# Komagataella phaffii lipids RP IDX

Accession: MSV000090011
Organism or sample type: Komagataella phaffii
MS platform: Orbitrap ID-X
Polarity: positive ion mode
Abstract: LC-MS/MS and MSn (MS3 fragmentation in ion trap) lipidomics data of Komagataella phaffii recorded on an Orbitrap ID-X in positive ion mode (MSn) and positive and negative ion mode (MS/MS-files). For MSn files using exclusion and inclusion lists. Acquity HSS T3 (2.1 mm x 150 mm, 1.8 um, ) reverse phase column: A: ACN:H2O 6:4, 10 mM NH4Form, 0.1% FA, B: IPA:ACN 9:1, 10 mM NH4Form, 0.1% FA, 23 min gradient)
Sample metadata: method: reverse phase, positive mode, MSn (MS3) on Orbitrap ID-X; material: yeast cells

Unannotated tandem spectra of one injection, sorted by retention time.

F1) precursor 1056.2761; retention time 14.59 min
No., Peak m/z, rel. int.
1, 355.041, 100
2, 356.090, 42
3, 371.064, 37
4, 285.036, 28
5, 280.964, 16
6, 298.984, 15
7, 149.018, 15
8, 461.899, 12
9, 221.001, 11
10, 167.068, 10
11, 428.923, 10
12, 698.122, 10
13, 535.917, 10
14, 340.936, 9

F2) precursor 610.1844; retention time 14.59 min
No., Peak m/z, rel. int.
1, 355.074, 100
2, 610.180, 24
3, 220.939, 12
4, 299.256, 11
5, 280.971, 10
6, 284.961, 10
7, 565.564, 9
8, 148.960, 7
9, 238.972, 7
10, 371.061, 5
11, 91.092, 4

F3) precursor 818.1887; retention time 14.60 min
No., Peak m/z, rel. int.
1, 355.065, 100
2, 562.975, 97
3, 221.130, 84
4, 475.050, 74
5, 299.094, 58
6, 785.064, 43
7, 419.026, 34
8, 429.084, 32
9, 298.765, 30
10, 415.175, 28
11, 609.194, 27
12, 623.103, 26
13, 340.818, 26
14, 400.971, 25

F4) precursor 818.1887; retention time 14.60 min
No., Peak m/z, rel. int.
1, 563.055, 100
2, 785.096, 76
3, 355.051, 45
4, 801.255, 38
5, 429.101, 36
6, 475.059, 32
7, 711.150, 26
8, 401.007, 25
9, 489.038, 25
10, 697.156, 19
11, 341.008, 17
12, 637.149, 16
13, 281.013, 15
14, 324.990, 13

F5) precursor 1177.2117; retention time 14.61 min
No., Peak m/z, rel. int.
1, 149.064, 100
2, 221.075, 98
3, 952.983, 91
4, 879.032, 74
5, 791.003, 63
6, 803.954, 59
7, 460.827, 52
8, 285.054, 51
9, 534.902, 47
10, 805.370, 47
11, 1055.034, 45
12, 730.930, 45
13, 595.918, 44
14, 462.984, 40

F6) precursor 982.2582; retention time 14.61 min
No., Peak m/z, rel. int.
1, 355.025, 100
2, 298.918, 72
3, 221.114, 59
4, 475.888, 56
5, 222.195, 51
6, 222.996, 51
7, 595.003, 44
8, 299.287, 39
9, 359.005, 37
10, 359.838, 34
11, 535.964, 30
12, 698.148, 30
13, 575.333, 29
14, 430.094, 28

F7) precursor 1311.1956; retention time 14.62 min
No., Peak m/z, rel. int.
1, 1101.043, 100
2, 924.896, 73
3, 1012.930, 47
4, 1115.183, 46
5, 221.092, 42
6, 1189.138, 35
7, 923.835, 33
8, 149.077, 32
9, 938.926, 29
10, 460.930, 29
11, 534.959, 28
12, 850.775, 26
13, 1027.148, 26
14, 536.988, 26

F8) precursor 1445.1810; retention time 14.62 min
No., Peak m/z, rel. int.
1, 1235.012, 100
2, 1147.025, 52
3, 1058.757, 43
4, 221.130, 40
5, 1323.063, 31
6, 983.904, 30
7, 985.006, 27
8, 359.128, 25
9, 225.070, 23
10, 148.975, 22
11, 985.376, 22
12, 1071.883, 21
13, 1160.108, 21
14, 952.395, 19

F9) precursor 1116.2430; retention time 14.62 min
No., Peak m/z, rel. int.
1, 355.042, 100
2, 284.963, 78
3, 743.957, 71
4, 356.025, 70
5, 669.958, 65
6, 220.946, 59
7, 818.171, 53
8, 280.946, 48
9, 358.918, 45
10, 683.953, 41
11, 461.055, 40
12, 730.115, 39
13, 224.993, 38
14, 683.021, 37

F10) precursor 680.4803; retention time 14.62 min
No., Peak m/z, rel. int.
1, 663.498, 100
2, 551.397, 80
3, 607.444, 71
4, 495.317, 65
5, 664.277, 7
6, 606.524, 7
7, 551.878, 6
8, 609.060, 4

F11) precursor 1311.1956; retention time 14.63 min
No., Peak m/z, rel. int.
1, 924.870, 100
2, 167.055, 81
3, 149.044, 59
4, 239.094, 52
5, 850.852, 52
6, 534.969, 50
7, 460.951, 44
8, 225.042, 41
9, 418.995, 37
10, 536.967, 34
11, 299.061, 33
12, 535.969, 32
13, 790.885, 28
14, 922.874, 27

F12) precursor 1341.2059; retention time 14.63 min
No., Peak m/z, rel. int.
1, 221.080, 100
2, 907.083, 59
3, 299.076, 48
4, 534.841, 48
5, 281.008, 44
6, 967.001, 44
7, 671.045, 39
8, 460.996, 36
9, 878.921, 35
10, 893.029, 32
11, 862.849, 31
12, 905.393, 30
13, 668.975, 30
14, 1055.168, 29

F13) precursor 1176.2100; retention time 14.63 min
No., Peak m/z, rel. int.
1, 789.908, 100
2, 221.094, 99
3, 965.945, 90
4, 535.032, 77
5, 149.035, 75
6, 877.897, 58
7, 669.911, 56
8, 536.062, 54
9, 239.019, 52
10, 475.038, 49
11, 803.923, 49
12, 788.890, 48
13, 281.093, 45
14, 400.971, 33

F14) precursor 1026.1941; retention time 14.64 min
No., Peak m/z, rel. int.
1, 728.978, 100
2, 817.032, 93
3, 905.141, 81
4, 743.042, 66
5, 221.132, 64
6, 594.966, 55
7, 148.973, 52
8, 535.010, 40
9, 608.984, 39
10, 461.004, 32
11, 654.921, 30
12, 668.965, 22
13, 225.036, 22
14, 400.971, 21

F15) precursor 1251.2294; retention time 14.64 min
No., Peak m/z, rel. int.
1, 221.122, 100
2, 1041.066, 92
3, 148.935, 78
4, 864.906, 69
5, 790.951, 60
6, 953.052, 52
7, 951.072, 51
8, 534.973, 42
9, 596.887, 41
10, 671.031, 41
11, 878.013, 40
12, 536.918, 40
13, 745.000, 38
14, 863.894, 37

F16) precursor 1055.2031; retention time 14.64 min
No., Peak m/z, rel. int.
1, 355.005, 100
2, 535.017, 88
3, 149.006, 67
4, 221.065, 55
5, 475.008, 38
6, 549.000, 37
7, 225.013, 37
8, 609.101, 37
9, 415.060, 34
10, 223.011, 33
11, 239.210, 32
12, 429.051, 32
13, 285.043, 29
14, 489.024, 28

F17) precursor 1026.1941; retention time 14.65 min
No., Peak m/z, rel. int.
1, 728.921, 100
2, 167.055, 99
3, 594.936, 83
4, 239.095, 71
5, 149.045, 69
6, 534.970, 61
7, 654.903, 52
8, 299.062, 50
9, 460.951, 45
10, 418.995, 45
11, 344.976, 44
12, 225.043, 40
13, 221.084, 36
14, 359.028, 33

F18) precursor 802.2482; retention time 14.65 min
No., Peak m/z, rel. int.
1, 355.065, 100
2, 428.999, 51
3, 371.082, 47
4, 358.993, 27
5, 299.111, 27
6, 223.080, 24
7, 503.209, 21
8, 445.040, 21
9, 281.113, 19
10, 340.947, 15
11, 284.928, 12
12, 414.939, 10
13, 297.142, 9
14, 356.101, 7

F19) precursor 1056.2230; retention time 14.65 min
No., Peak m/z, rel. int.
1, 221.130, 100
2, 225.066, 67
3, 149.059, 66
4, 534.894, 63
5, 536.031, 60
6, 354.952, 55
7, 222.972, 54
8, 609.866, 47
9, 429.084, 34
10, 460.953, 32
11, 623.997, 30
12, 226.048, 28
13, 298.936, 28
14, 698.079, 27

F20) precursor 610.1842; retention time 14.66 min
No., Peak m/z, rel. int.
1, 355.093, 100
2, 610.189, 32
3, 221.073, 16
4, 285.029, 10
5, 298.992, 9
6, 415.156, 8
7, 239.115, 7
8, 149.026, 5
9, 401.029, 5
10, 281.012, 5

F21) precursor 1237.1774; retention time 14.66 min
No., Peak m/z, rel. int.
1, 1027.070, 100
2, 1115.094, 89
3, 938.968, 64
4, 850.872, 59
5, 864.996, 29
6, 149.027, 26
7, 221.056, 25
8, 534.940, 23
9, 849.894, 22
10, 937.955, 21
11, 953.040, 18
12, 804.973, 18
13, 848.865, 18
14, 1026.042, 18

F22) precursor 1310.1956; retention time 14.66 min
No., Peak m/z, rel. int.
1, 923.948, 100
2, 1100.081, 99
3, 1012.040, 75
4, 1114.124, 50
5, 937.882, 45
6, 149.013, 42
7, 1188.038, 38
8, 535.024, 38
9, 221.090, 37
10, 1026.038, 34
11, 922.936, 31
12, 1098.978, 26
13, 877.929, 22
14, 849.933, 22

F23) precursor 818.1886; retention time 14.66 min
No., Peak m/z, rel. int.
1, 563.034, 100
2, 355.078, 70
3, 429.159, 44
4, 359.002, 42
5, 298.905, 32
6, 340.975, 31
7, 221.012, 30
8, 400.966, 23
9, 419.020, 21
10, 149.042, 20
11, 474.953, 16
12, 285.123, 16
13, 299.212, 16
14, 281.026, 11

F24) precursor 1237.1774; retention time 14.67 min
No., Peak m/z, rel. int.
1, 1115.067, 100
2, 1026.996, 76
3, 938.925, 29
4, 952.977, 16
5, 1025.997, 15
6, 1133.078, 13
7, 239.095, 12
8, 1114.068, 10
9, 937.927, 9
10, 1024.998, 8
11, 804.939, 7
12, 864.907, 6
13, 893.011, 6
14, 221.084, 6

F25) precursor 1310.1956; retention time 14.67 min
No., Peak m/z, rel. int.
1, 1100.016, 100
2, 1188.088, 47
3, 1114.068, 38
4, 1011.946, 33
5, 1025.998, 22
6, 239.095, 21
7, 1099.015, 21
8, 937.925, 15
9, 1010.947, 12
10, 221.084, 12
11, 877.960, 10
12, 923.876, 10
13, 966.031, 7
14, 1025.003, 7

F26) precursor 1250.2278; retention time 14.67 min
No., Peak m/z, rel. int.
1, 221.097, 100
2, 952.019, 99
3, 790.024, 87
4, 1040.087, 74
5, 149.058, 61
6, 864.012, 58
7, 1128.192, 48
8, 534.886, 45
9, 743.998, 44
10, 225.013, 43
11, 966.104, 41
12, 729.949, 40
13, 535.934, 37
14, 862.863, 36

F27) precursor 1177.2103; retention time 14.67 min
No., Peak m/z, rel. int.
1, 790.932, 100
2, 221.084, 93
3, 670.929, 77
4, 149.069, 68
5, 1055.163, 62
6, 966.984, 54
7, 967.333, 50
8, 879.022, 50
9, 864.853, 48
10, 167.082, 42
11, 744.971, 41
12, 460.920, 39
13, 789.013, 36
14, 743.924, 36

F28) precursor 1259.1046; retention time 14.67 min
No., Peak m/z, rel. int.
1, 1259.099, 100
2, 626.849, 68
3, 868.930, 63
4, 436.814, 44
5, 796.019, 43
6, 736.854, 40
7, 854.763, 36
8, 931.574, 29

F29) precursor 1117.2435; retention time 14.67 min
No., Peak m/z, rel. int.
1, 221.087, 100
2, 354.981, 67
3, 148.995, 61
4, 356.992, 42
5, 744.924, 42
6, 359.141, 37
7, 298.891, 35
8, 401.023, 34
9, 833.068, 34
10, 905.226, 33
11, 611.007, 32
12, 684.935, 32
13, 340.829, 31
14, 342.936, 29

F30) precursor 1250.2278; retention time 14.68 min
No., Peak m/z, rel. int.
1, 167.055, 100
2, 239.095, 78
3, 149.045, 60
4, 460.951, 56
5, 534.970, 54
6, 225.043, 47
7, 789.889, 46
8, 418.996, 38
9, 535.971, 38
10, 788.888, 37
11, 299.061, 36
12, 669.956, 31
13, 344.976, 30
14, 221.084, 29

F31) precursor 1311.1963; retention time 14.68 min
No., Peak m/z, rel. int.
1, 1101.044, 100
2, 924.900, 89
3, 1189.104, 62
4, 1012.998, 46
5, 1027.001, 36
6, 149.042, 35
7, 460.924, 32
8, 850.909, 30
9, 535.026, 28
10, 938.904, 27
11, 1100.110, 25
12, 221.132, 24
13, 922.842, 22
14, 923.908, 22

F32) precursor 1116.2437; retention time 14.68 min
No., Peak m/z, rel. int.
1, 355.055, 100
2, 281.059, 53
3, 284.898, 50
4, 221.136, 43
5, 356.119, 39
6, 299.070, 39
7, 359.012, 37
8, 535.969, 32
9, 460.951, 29
10, 370.927, 29
11, 428.918, 28
12, 148.982, 28
13, 772.058, 25
14, 474.971, 25

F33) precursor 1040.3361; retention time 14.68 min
No., Peak m/z, rel. int.
1, 355.049, 100
2, 359.026, 47
3, 356.014, 43
4, 429.094, 35
5, 284.949, 28
6, 299.041, 27
7, 281.058, 22
8, 359.957, 19
9, 372.207, 17
10, 429.840, 16
11, 299.969, 16
12, 149.008, 14
13, 504.255, 14
14, 430.296, 14

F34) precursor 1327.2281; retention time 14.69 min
No., Peak m/z, rel. int.
1, 924.920, 100
2, 1115.018, 72
3, 149.029, 55
4, 221.036, 51
5, 1027.054, 48
6, 1100.966, 42
7, 923.899, 30
8, 850.858, 30
9, 536.886, 28
10, 596.894, 27
11, 937.939, 24
12, 1114.052, 23
13, 460.935, 23
14, 536.033, 22

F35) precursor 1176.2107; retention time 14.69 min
No., Peak m/z, rel. int.
1, 878.042, 100
2, 863.890, 82
3, 789.910, 66
4, 966.144, 61
5, 149.055, 61
6, 534.937, 60
7, 221.058, 59
8, 951.966, 39
9, 668.910, 38
10, 535.903, 34
11, 461.837, 33
12, 742.934, 33
13, 1054.043, 32
14, 669.895, 31

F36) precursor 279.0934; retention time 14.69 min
No., Peak m/z, rel. int.
1, 195.020, 100
2, 223.048, 97
3, 251.140, 87
4, 218.922, 82
5, 148.925, 75
6, 56.989, 16
7, 201.009, 15
8, 105.122, 10
9, 179.046, 8
10, 166.960, 8
11, 86.982, 7
12, 232.986, 6
13, 262.216, 5
14, 135.048, 5

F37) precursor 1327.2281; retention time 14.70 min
No., Peak m/z, rel. int.
1, 1115.065, 100
2, 1026.993, 78
3, 1101.014, 69
4, 1012.941, 62
5, 239.095, 46
6, 938.922, 43
7, 924.871, 35
8, 221.084, 29
9, 878.959, 26
10, 1189.082, 22
11, 534.969, 22
12, 1133.078, 21
13, 1100.011, 20
14, 1025.998, 20

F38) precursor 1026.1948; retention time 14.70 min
No., Peak m/z, rel. int.
1, 728.996, 100
2, 817.045, 84
3, 905.110, 70
4, 743.014, 62
5, 221.114, 60
6, 594.925, 57
7, 149.007, 51
8, 534.984, 37
9, 609.030, 31
10, 460.992, 29
11, 654.980, 28
12, 669.007, 23
13, 683.066, 23
14, 239.039, 21

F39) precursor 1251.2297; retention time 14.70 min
No., Peak m/z, rel. int.
1, 1041.089, 100
2, 221.186, 67
3, 967.034, 61
4, 149.004, 54
5, 953.014, 53
6, 225.045, 47
7, 865.027, 47
8, 790.937, 47
9, 534.908, 43
10, 670.896, 39
11, 744.967, 38
12, 239.154, 37
13, 730.937, 34
14, 879.013, 34

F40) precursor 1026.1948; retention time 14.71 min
No., Peak m/z, rel. int.
1, 816.993, 100
2, 905.063, 94
3, 239.095, 53
4, 742.974, 49
5, 608.989, 30
6, 683.007, 28
7, 728.922, 27
8, 831.045, 24
9, 299.062, 15
10, 993.134, 14
11, 167.055, 14
12, 594.937, 14
13, 221.084, 12
14, 355.070, 11

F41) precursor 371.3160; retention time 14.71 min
No., Peak m/z, rel. int.
1, 129.082, 100
2, 111.005, 59
3, 147.019, 55
4, 101.040, 32
5, 354.969, 13
6, 71.037, 12
7, 268.130, 6
8, 72.989, 6
9, 133.142, 4

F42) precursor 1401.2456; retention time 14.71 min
No., Peak m/z, rel. int.
1, 925.034, 100
2, 220.998, 88
3, 1189.126, 78
4, 1101.086, 66
5, 460.898, 64
6, 922.864, 44
7, 535.936, 44
8, 148.944, 41
9, 1098.875, 36
10, 669.022, 36
11, 166.873, 35
12, 999.067, 35
13, 878.919, 35
14, 345.005, 32

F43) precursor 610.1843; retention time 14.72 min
No., Peak m/z, rel. int.
1, 355.047, 100
2, 221.030, 11
3, 285.066, 11
4, 299.071, 10
5, 280.950, 9
6, 239.055, 7
7, 415.025, 7
8, 355.998, 5
9, 238.278, 5
10, 89.024, 4
11, 166.967, 4

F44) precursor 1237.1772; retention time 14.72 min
No., Peak m/z, rel. int.
1, 1115.080, 100
2, 1027.051, 94
3, 938.999, 87
4, 850.900, 48
5, 149.007, 31
6, 461.869, 25
7, 863.825, 25
8, 536.009, 24
9, 1025.957, 23
10, 460.801, 23
11, 534.981, 23
12, 220.971, 20
13, 1114.094, 20
14, 937.987, 20

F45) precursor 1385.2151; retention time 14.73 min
No., Peak m/z, rel. int.
1, 1175.072, 100
2, 996.917, 91
3, 1101.023, 87
4, 221.027, 73
5, 998.873, 72
6, 358.947, 71
7, 1189.105, 63
8, 1013.061, 58
9, 997.831, 54
10, 878.958, 54
11, 925.014, 54
12, 1159.177, 53
13, 595.037, 53
14, 1173.005, 53

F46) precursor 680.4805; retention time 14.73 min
No., Peak m/z, rel. int.
1, 663.478, 100
2, 607.462, 83
3, 551.356, 61
4, 495.302, 48
5, 663.899, 17
6, 607.130, 8
7, 664.368, 6
8, 439.023, 6
9, 552.017, 5

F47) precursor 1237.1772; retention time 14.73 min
No., Peak m/z, rel. int.
1, 850.854, 100
2, 167.055, 73
3, 460.952, 55
4, 149.045, 51
5, 849.857, 39
6, 536.967, 32
7, 848.855, 32
8, 534.970, 30
9, 239.095, 30
10, 344.975, 28
11, 716.867, 27
12, 225.042, 26
13, 461.951, 25
14, 299.062, 24

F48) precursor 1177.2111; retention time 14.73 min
No., Peak m/z, rel. int.
1, 967.049, 100
2, 221.066, 76
3, 879.010, 54
4, 790.943, 53
5, 149.039, 53
6, 1055.192, 53
7, 864.954, 51
8, 536.880, 38
9, 534.929, 38
10, 805.017, 37
11, 745.136, 35
12, 952.975, 33
13, 731.087, 32
14, 460.989, 31

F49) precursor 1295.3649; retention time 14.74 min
No., Peak m/z, rel. int.
1, 355.021, 100
2, 371.109, 42
3, 358.949, 41
4, 356.000, 39
5, 285.034, 36
6, 429.106, 27
7, 357.107, 24
8, 299.059, 23
9, 430.070, 22
10, 341.058, 21
11, 360.064, 17
12, 299.908, 13
13, 281.019, 12
14, 225.057, 11

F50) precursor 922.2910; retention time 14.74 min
No., Peak m/z, rel. int.
1, 221.055, 100
2, 148.968, 80
3, 355.061, 80
4, 429.188, 55
5, 299.004, 55
6, 358.918, 50
7, 725.175, 35
8, 341.058, 33
9, 415.111, 33
10, 534.861, 32
11, 280.986, 31
12, 285.092, 30
13, 239.151, 29
14, 637.156, 27

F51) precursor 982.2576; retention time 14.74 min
No., Peak m/z, rel. int.
1, 355.070, 100
2, 356.061, 60
3, 221.034, 53
4, 227.128, 51
5, 372.037, 49
6, 371.016, 46
7, 594.964, 42
8, 298.928, 36
9, 430.086, 34
10, 285.037, 32
11, 429.086, 31
12, 698.084, 30
13, 341.131, 27
14, 299.887, 27

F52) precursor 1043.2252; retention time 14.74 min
No., Peak m/z, rel. int.
1, 355.071, 100
2, 356.023, 76
3, 358.800, 72
4, 429.117, 65
5, 357.076, 59
6, 223.105, 58
7, 370.967, 53
8, 285.055, 51
9, 149.028, 47
10, 744.055, 47
11, 669.970, 46
12, 609.149, 37
13, 287.024, 37
14, 220.883, 36

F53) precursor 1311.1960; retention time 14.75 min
No., Peak m/z, rel. int.
1, 1101.031, 100
2, 924.908, 83
3, 1012.957, 45
4, 924.042, 44
5, 149.031, 37
6, 221.118, 34
7, 922.838, 34
8, 850.953, 32
9, 938.989, 29
10, 1188.863, 26
11, 462.067, 26
12, 745.027, 26
13, 535.976, 24
14, 1027.113, 24

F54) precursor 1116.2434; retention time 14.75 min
No., Peak m/z, rel. int.
1, 355.096, 100
2, 429.185, 32
3, 371.169, 31
4, 281.104, 24
5, 414.920, 22
6, 729.057, 19
7, 299.198, 19
8, 594.917, 19
9, 474.962, 18
10, 225.028, 18
11, 488.957, 16
12, 223.074, 16
13, 400.875, 15
14, 221.160, 14

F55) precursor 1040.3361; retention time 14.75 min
No., Peak m/z, rel. int.
1, 355.050, 100
2, 428.990, 66
3, 280.945, 48
4, 299.186, 30
5, 285.033, 30
6, 220.993, 26
7, 359.135, 26
8, 239.098, 23
9, 371.018, 22
10, 358.801, 21
11, 341.157, 21
12, 1023.499, 20
13, 445.222, 19
14, 224.823, 15

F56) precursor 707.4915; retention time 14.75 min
No., Peak m/z, rel. int.
1, 707.496, 100
2, 551.291, 28
3, 607.479, 27
4, 608.293, 14
5, 663.457, 10
6, 592.906, 10
7, 607.984, 9
8, 552.159, 8
9, 495.340, 8
10, 663.078, 7
11, 214.036, 6
12, 518.547, 6
13, 429.266, 5
14, 185.895, 4

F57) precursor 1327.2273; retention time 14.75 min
No., Peak m/z, rel. int.
1, 924.909, 100
2, 879.199, 54
3, 1115.009, 49
4, 148.984, 43
5, 1101.075, 37
6, 864.824, 35
7, 892.953, 33
8, 938.971, 32
9, 803.004, 32
10, 534.986, 30
11, 923.842, 29
12, 790.991, 28
13, 535.948, 24
14, 669.855, 23

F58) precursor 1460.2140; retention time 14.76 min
No., Peak m/z, rel. int.
1, 1159.987, 100
2, 983.869, 74
3, 595.084, 66
4, 148.963, 64
5, 1248.092, 54
6, 668.962, 53
7, 608.833, 43
8, 982.851, 41
9, 1146.273, 41
10, 1322.087, 36
11, 922.847, 36
12, 1070.887, 32
13, 1174.024, 32
14, 221.031, 31

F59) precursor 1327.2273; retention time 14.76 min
No., Peak m/z, rel. int.
1, 1115.066, 100
2, 1012.941, 78
3, 1101.011, 59
4, 239.095, 54
5, 1026.992, 44
6, 938.923, 42
7, 1025.989, 37
8, 878.957, 24
9, 221.084, 24
10, 299.061, 21
11, 952.967, 19
12, 1037.324, 19
13, 708.013, 18
14, 163.212, 18

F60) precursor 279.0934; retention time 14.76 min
No., Peak m/z, rel. int.
1, 148.939, 100
2, 219.069, 80
3, 223.021, 76
4, 195.010, 37
5, 251.054, 36
6, 233.025, 32
7, 167.013, 23
8, 261.234, 9
9, 200.979, 8
10, 144.918, 6
11, 172.900, 5
12, 198.805, 4
13, 59.024, 4
